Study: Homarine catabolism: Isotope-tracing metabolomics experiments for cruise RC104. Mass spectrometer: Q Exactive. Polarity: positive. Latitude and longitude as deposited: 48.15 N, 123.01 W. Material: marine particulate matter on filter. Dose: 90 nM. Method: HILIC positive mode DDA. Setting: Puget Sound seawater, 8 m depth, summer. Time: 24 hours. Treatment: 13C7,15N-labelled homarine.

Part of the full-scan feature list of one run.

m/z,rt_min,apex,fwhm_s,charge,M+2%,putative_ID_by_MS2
100.079,6.07,1.7e5,27,-,-,
168.057,6.07,1.5e5,23,-,-,
203.131,6.07,1.2e5,24,-,-,
102.059,6.07,9.5e4,25,-,-,
81.045,6.07,7.4e4,338,-,-,
167.089,6.07,6.7e4,32,-,-,
283.123,6.07,6.1e4,13,-,-,
96.045,6.07,6.0e4,17,-,-,
160.037,6.07,5.6e4,23,-,-,
124.071,6.07,5.4e4,18,-,-,
146.075,6.09,9.4e7,29,1,-,
138.055,6.09,4.9e7,27,1,-,
145.072,6.09,2.5e7,27,-,-,
144.069,6.09,6.0e6,27,-,-,
174.022,6.09,1.7e5,25,-,-,
100.086,6.09,1.2e5,24,-,-,
119.060,6.09,9.6e4,29,-,-,
140.959,6.09,6.2e4,17,-,-,
100.075,6.09,5.5e4,14,-,-,
145.078,6.11,1.4e7,29,-,-,
144.075,6.11,3.7e6,29,-,-,
143.065,6.11,2.1e6,6,-,-,
139.052,6.11,2.3e5,23,-,-,
141.059,6.11,1.7e5,25,-,-,
142.068,6.11,1.1e5,26,-,-,
142.062,6.13,7.5e5,25,-,-,
143.072,6.13,6.4e5,25,-,-,
215.093,6.13,1.8e5,5,-,-,
100.076,6.13,9.3e4,16,-,-,
147.080,6.13,9.2e4,20,-,-,
204.128,6.15,7.9e5,24,1,-,
166.086,6.15,5.6e5,38,-,-,C9H12NO2+
196.108,6.15,3.5e5,26,1,-,
203.125,6.15,2.2e5,23,-,-,
291.143,6.15,5.9e4,14,-,-,
148.079,6.17,4.1e5,27,-,-,
146.168,6.17,8.1e4,10,-,-,
146.108,6.17,7.6e4,12,-,-,
146.056,6.17,4.8e4,15,-,-,
143.065,6.20,1.9e6,8,-,-,
120.081,6.20,3.0e5,41,-,-,
145.983,6.20,6.0e4,26,-,-,
146.095,6.20,5.3e4,13,-,-,
145.090,6.20,4.8e4,24,-,-,
90.092,6.22,2.4e5,20,-,-,
108.081,6.22,6.2e4,96,-,-,
145.620,6.24,1.1e5,11,-,-,
146.533,6.24,1.0e5,11,-,-,
146.043,6.24,7.3e4,13,-,-,
137.636,6.24,5.4e4,19,-,-,
138.475,6.24,4.9e4,17,-,-,
136.112,6.26,5.2e5,109,-,-,
174.136,6.31,8.1e4,36,-,-,
100.076,6.34,1.1e5,29,-,-,
144.982,6.37,3.3e5,16,-,-,
139.052,6.41,6.9e4,10,-,-,
146.168,6.41,4.9e4,7,-,-,
118.123,6.78,1.7e5,21,1,-,
188.092,6.87,6.7e4,23,1,-,
155.081,6.89,6.5e4,21,-,-,
225.207,6.89,5.0e4,131,-,-,C12H25N4+
137.046,6.97,2.3e6,25,1,5,
159.028,6.97,1.4e5,23,-,-,
182.104,7.01,2.9e5,25,1,5,
138.043,7.01,1.2e5,25,-,-,
140.049,7.04,6.1e4,25,-,-,
144.927,7.04,4.9e4,81,-,-,
228.098,7.11,7.3e4,24,-,-,
99.056,7.11,4.6e4,23,-,-,
113.107,7.13,1.9e6,26,1,-,C6H13N2+
128.953,7.13,1.7e5,118,-,-,
144.102,7.20,1.3e6,21,1,-,C7H14NO2+
212.139,7.23,4.2e5,22,1,-,
168.149,7.23,1.1e5,24,1,-,
132.102,7.32,1.5e6,24,1,1,C6H14NO2+
184.064,7.34,1.1e6,20,1,4,
127.073,7.34,2.8e5,23,-,-,
229.121,7.34,1.6e5,20,1,-,
206.046,7.34,8.8e4,18,1,-,
283.128,7.34,4.8e4,30,1,-,
151.144,7.36,7.4e4,12,-,-,
104.107,7.36,6.7e4,20,-,-,
76.076,7.39,6.9e6,18,1,-,
285.144,7.39,5.3e6,24,1,1,C13H20N2O5 [M+H]+
77.080,7.39,2.3e5,18,1,-,
118.065,7.48,3.8e5,7,-,-,
157.097,7.50,8.2e5,19,1,-,
112.051,7.52,1.1e6,21,1,1,
106.087,7.56,1.3e5,47,-,-,
118.065,7.59,4.0e5,7,-,-,
152.070,7.59,2.6e5,20,1,-,
119.083,7.59,9.1e4,8,-,-,
144.982,7.65,3.7e5,127,-,-,
170.970,7.65,9.0e4,18,-,-,
213.098,7.69,1.2e5,93,-,-,
118.111,7.72,5.2e4,9,-,-,
179.005,7.74,8.4e4,19,-,-,
118.065,7.76,3.5e5,9,-,-,
86.097,7.78,1.3e5,41,-,-,
118.109,7.78,7.4e4,10,-,-,
